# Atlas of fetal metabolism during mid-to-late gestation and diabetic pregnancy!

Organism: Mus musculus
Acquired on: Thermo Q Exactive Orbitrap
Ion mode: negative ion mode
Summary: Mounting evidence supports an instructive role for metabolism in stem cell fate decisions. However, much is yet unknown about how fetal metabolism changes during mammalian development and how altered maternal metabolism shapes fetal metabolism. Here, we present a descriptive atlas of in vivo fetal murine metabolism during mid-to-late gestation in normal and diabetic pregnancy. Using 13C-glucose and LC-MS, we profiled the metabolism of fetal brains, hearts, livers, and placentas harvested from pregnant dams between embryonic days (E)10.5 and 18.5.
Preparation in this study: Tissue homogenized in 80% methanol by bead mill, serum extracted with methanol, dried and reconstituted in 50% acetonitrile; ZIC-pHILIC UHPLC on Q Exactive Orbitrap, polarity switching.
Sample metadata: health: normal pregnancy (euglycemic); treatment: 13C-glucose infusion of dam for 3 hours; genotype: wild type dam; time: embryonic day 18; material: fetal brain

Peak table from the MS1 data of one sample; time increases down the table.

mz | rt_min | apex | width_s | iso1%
260.1277 | 3.68 | 1.7e4 | 131 | -
708.6779 | 3.68 | 1.1e4 | 23 | -
190.0161 | 3.74 | 1.9e5 | 36 | -
187.9981 | 3.74 | 1.5e5 | 36 | -
79.9552 | 3.74 | 9.0e4 | 39 | -
355.0231 | 3.74 | 5.3e4 | 23 | -
227.9907 | 3.74 | 3.9e4 | 36 | -
170.0188 | 3.74 | 2.9e4 | 29 | -
355.0590 | 3.74 | 2.7e4 | 36 | -
203.1021 | 3.74 | 2.3e4 | 45 | -
340.0320 | 3.74 | 2.1e4 | 32 | -
333.0415 | 3.74 | 1.8e4 | 16 | -
246.9600 | 3.74 | 1.7e4 | 128 | -
148.0056 | 3.74 | 1.5e4 | 23 | -
461.9649 | 3.74 | 1.4e4 | 19 | -
377.1035 | 3.79 | 1.2e5 | 36 | 14
339.9810 | 3.79 | 9.7e4 | 29 | -
184.9662 | 3.79 | 5.0e4 | 106 | -
105.0450 | 3.79 | 5.0e4 | 32 | -
167.0155 | 3.79 | 4.8e4 | 16 | -
111.0069 | 3.79 | 4.0e4 | 64 | -
112.0385 | 3.79 | 3.7e4 | 77 | -
251.0770 | 3.79 | 2.8e4 | 35 | -
258.9194 | 3.79 | 2.8e4 | 179 | -
184.9510 | 3.79 | 2.6e4 | 115 | -
100.0022 | 3.79 | 2.5e4 | 32 | -
197.0301 | 3.79 | 2.4e4 | 32 | -
249.9987 | 3.79 | 1.9e4 | 29 | -
169.0601 | 3.79 | 1.8e4 | 39 | -
163.0594 | 3.79 | 1.4e4 | 77 | -
417.9580 | 3.79 | 1.3e4 | 23 | -
178.9921 | 3.79 | 1.1e4 | 26 | -
443.9542 | 3.79 | 1.1e4 | 13 | -
193.0804 | 3.84 | 8.3e4 | 45 | -
166.0398 | 3.84 | 5.0e4 | 35 | -
202.0704 | 3.84 | 2.8e4 | 62 | -
165.9959 | 3.84 | 2.5e4 | 58 | -
400.1584 | 3.84 | 2.4e4 | 16 | -
199.0370 | 3.84 | 2.3e4 | 26 | -
182.9960 | 3.84 | 2.1e4 | 58 | -
422.0716 | 3.84 | 1.7e4 | 23 | -
377.0410 | 3.84 | 1.4e4 | 19 | -
293.9626 | 3.84 | 1.1e4 | 23 | -
147.0643 | 3.90 | 3.6e4 | 48 | -
250.0738 | 3.90 | 3.1e4 | 45 | -
139.0494 | 3.90 | 3.0e4 | 32 | -
203.0308 | 3.90 | 3.0e4 | 29 | -
327.0830 | 3.90 | 2.8e4 | 39 | -
74.0229 | 3.90 | 2.8e4 | 35 | -
301.1387 | 3.90 | 2.4e4 | 74 | -
72.9914 | 3.90 | 2.0e4 | 58 | -
114.9562 | 3.90 | 1.7e4 | 115 | -
383.1109 | 3.90 | 1.5e4 | 19 | -
216.0860 | 3.95 | 1.4e5 | 48 | -
178.0161 | 3.95 | 8.9e4 | 35 | -
166.0237 | 3.95 | 5.7e4 | 10 | -
90.0337 | 3.95 | 4.9e4 | 22 | -
167.0155 | 3.95 | 4.5e4 | 19 | -
338.0349 | 3.95 | 4.3e4 | 26 | -
183.0410 | 3.95 | 3.8e4 | 39 | -
150.0212 | 3.95 | 3.2e4 | 35 | -
353.1132 | 3.95 | 2.4e4 | 19 | -
80.0101 | 3.95 | 2.0e4 | 115 | -
106.9790 | 3.95 | 1.2e4 | 26 | -
89.0350 | 4.00 | 1.4e5 | 22 | -
462.1703 | 4.00 | 1.3e5 | 32 | 27
92.0091 | 4.00 | 1.3e5 | 13 | -
350.1071 | 4.00 | 1.2e5 | 39 | -
147.0433 | 4.00 | 9.6e4 | 23 | -
204.0622 | 4.00 | 5.3e4 | 19 | -
327.0216 | 4.00 | 4.1e4 | 16 | -
434.1389 | 4.00 | 3.7e4 | 26 | -
110.0229 | 4.00 | 3.3e4 | 67 | -
110.0341 | 4.00 | 3.1e4 | 58 | -
163.0381 | 4.00 | 3.1e4 | 29 | -
165.9591 | 4.00 | 3.0e4 | 32 | -
244.1174 | 4.00 | 2.9e4 | 45 | -
392.1358 | 4.00 | 2.7e4 | 29 | -
434.0853 | 4.00 | 2.6e4 | 16 | -
248.0524 | 4.00 | 2.6e4 | 16 | -
351.1305 | 4.00 | 2.3e4 | 13 | -
198.0224 | 4.00 | 2.1e4 | 26 | -
77.0128 | 4.00 | 1.7e4 | 122 | -
122.0229 | 4.00 | 1.4e4 | 116 | -
89.0344 | 4.05 | 2.0e5 | 10 | 13
89.0296 | 4.05 | 1.4e5 | 26 | 14
164.0563 | 4.05 | 7.7e4 | 29 | -
327.0426 | 4.05 | 5.2e4 | 29 | -
93.0336 | 4.05 | 4.0e4 | 23 | -
164.0463 | 4.05 | 3.8e4 | 26 | -
224.0813 | 4.05 | 2.3e4 | 274 | -
281.0164 | 4.05 | 2.3e4 | 32 | -
411.1062 | 4.05 | 2.1e4 | 49 | -
165.0672 | 4.05 | 1.8e4 | 16 | -
235.0807 | 4.05 | 1.8e4 | 32 | -
180.0648 | 4.05 | 1.8e4 | 19 | -
234.0965 | 4.05 | 1.6e4 | 26 | -
189.0537 | 4.11 | 2.0e5 | 23 | 15
404.1286 | 4.11 | 1.8e5 | 29 | 21
265.0426 | 4.11 | 1.7e5 | 32 | 15
87.0071 | 4.11 | 1.4e5 | 39 | 13
454.1474 | 4.11 | 1.2e5 | 32 | 26
193.0603 | 4.11 | 1.1e5 | 26 | -
224.0208 | 4.11 | 1.1e5 | 16 | -
296.0982 | 4.11 | 9.7e4 | 39 | -
90.0286 | 4.11 | 8.3e4 | 32 | -
116.9267 | 4.11 | 7.5e4 | 16 | -
115.0188 | 4.11 | 5.0e4 | 29 | -
440.0953 | 4.11 | 4.8e4 | 26 | -
341.0776 | 4.11 | 4.6e4 | 29 | -
333.0920 | 4.11 | 4.3e4 | 26 | -
425.0106 | 4.11 | 3.0e4 | 26 | -
182.9451 | 4.11 | 2.8e4 | 29 | -
437.0646 | 4.11 | 2.8e4 | 23 | -
287.9882 | 4.11 | 2.4e4 | 26 | -
192.9963 | 4.11 | 2.2e4 | 19 | -
309.0323 | 4.11 | 2.1e4 | 26 | -
166.0012 | 4.11 | 1.7e4 | 26 | -
258.0774 | 4.11 | 1.6e4 | 13 | -
221.0105 | 4.16 | 1.5e5 | 29 | 27
425.1177 | 4.16 | 1.4e5 | 29 | 21
328.0434 | 4.16 | 1.1e5 | 35 | 13
92.0388 | 4.16 | 1.0e5 | 16 | -
305.0348 | 4.16 | 5.0e4 | 29 | -
111.0312 | 4.16 | 2.8e4 | 35 | -
92.0193 | 4.16 | 2.7e4 | 26 | -
167.0518 | 4.16 | 2.6e4 | 26 | -
166.0763 | 4.16 | 2.6e4 | 39 | -
111.0222 | 4.16 | 2.5e4 | 23 | -
148.0597 | 4.16 | 2.3e4 | 45 | -
133.0295 | 4.16 | 2.1e4 | 26 | -
351.1107 | 4.16 | 1.8e4 | 32 | -
433.0709 | 4.22 | 1.7e5 | 35 | 23
89.0185 | 4.22 | 1.7e5 | 29 | -
435.0868 | 4.22 | 1.3e5 | 39 | 17
92.0093 | 4.22 | 1.2e5 | 13 | -
223.0376 | 4.22 | 9.8e4 | 32 | -
487.1288 | 4.22 | 6.8e4 | 26 | -
320.0902 | 4.22 | 4.8e4 | 35 | -
476.1290 | 4.22 | 3.9e4 | 29 | -
270.9739 | 4.22 | 3.6e4 | 29 | -
219.0404 | 4.22 | 3.0e4 | 26 | -
233.0822 | 4.22 | 2.9e4 | 20 | -
278.0689 | 4.22 | 2.8e4 | 39 | -
201.0557 | 4.22 | 2.7e4 | 23 | -
280.0407 | 4.22 | 2.5e4 | 23 | -
410.1548 | 4.22 | 2.2e4 | 19 | -
89.0268 | 4.27 | 1.8e5 | 29 | 11
92.0430 | 4.27 | 1.8e5 | 16 | 14
217.0336 | 4.27 | 1.3e5 | 29 | -
288.9843 | 4.27 | 8.1e4 | 32 | -
90.0356 | 4.27 | 7.0e4 | 29 | -
174.0389 | 4.27 | 6.1e4 | 39 | -
92.0407 | 4.27 | 5.2e4 | 35 | -
92.0370 | 4.27 | 5.1e4 | 32 | -
182.9369 | 4.27 | 4.9e4 | 39 | -
286.0662 | 4.27 | 3.6e4 | 32 | -
192.0647 | 4.27 | 2.9e4 | 29 | -
291.9944 | 4.27 | 2.9e4 | 29 | -
267.0582 | 4.27 | 2.5e4 | 26 | -
164.9533 | 4.27 | 2.0e4 | 274 | -
432.1032 | 4.27 | 2.0e4 | 23 | -
328.1052 | 4.27 | 1.9e4 | 52 | -
230.1128 | 4.27 | 1.7e4 | 29 | -
160.9475 | 4.27 | 1.7e4 | 170 | -
164.0334 | 4.27 | 1.6e4 | 61 | -
413.1653 | 4.33 | 1.3e5 | 35 | 26
92.0361 | 4.33 | 1.2e5 | 32 | -
379.0985 | 4.33 | 8.3e4 | 23 | -
481.1909 | 4.33 | 6.8e4 | 35 | 31
94.0483 | 4.33 | 6.7e4 | 29 | -
281.0343 | 4.33 | 5.6e4 | 35 | -
99.0069 | 4.33 | 4.3e4 | 29 | -
197.0039 | 4.33 | 3.5e4 | 32 | -
362.1185 | 4.33 | 3.1e4 | 29 | -
448.1545 | 4.33 | 2.6e4 | 23 | -
415.0640 | 4.33 | 2.2e4 | 26 | -
114.9345 | 4.33 | 1.5e4 | 77 | -
279.0373 | 4.38 | 1.6e5 | 35 | -
157.0113 | 4.38 | 1.3e5 | 29 | -
130.0399 | 4.38 | 1.1e5 | 16 | -
92.0558 | 4.38 | 8.1e4 | 23 | -
226.0817 | 4.38 | 7.8e4 | 32 | -
346.1170 | 4.38 | 7.4e4 | 29 | -
339.0484 | 4.38 | 4.9e4 | 19 | -
324.0730 | 4.38 | 3.9e4 | 29 | -
461.1497 | 4.38 | 3.4e4 | 20 | 49
130.0794 | 4.38 | 3.3e4 | 29 | -
363.0880 | 4.38 | 2.8e4 | 22 | -
293.0500 | 4.38 | 2.4e4 | 23 | -
346.0544 | 4.38 | 2.0e4 | 19 | -
239.0385 | 4.38 | 2.0e4 | 23 | -
202.0153 | 4.38 | 1.5e4 | 32 | -
94.9908 | 4.38 | 1.5e4 | 19 | -
374.1546 | 4.43 | 1.4e5 | 20 | 23
130.1029 | 4.43 | 5.6e4 | 35 | -
451.1442 | 4.43 | 3.9e4 | 16 | -
174.0754 | 4.43 | 3.5e4 | 71 | -
158.0803 | 4.43 | 3.4e4 | 51 | -
398.0857 | 4.43 | 3.2e4 | 16 | -
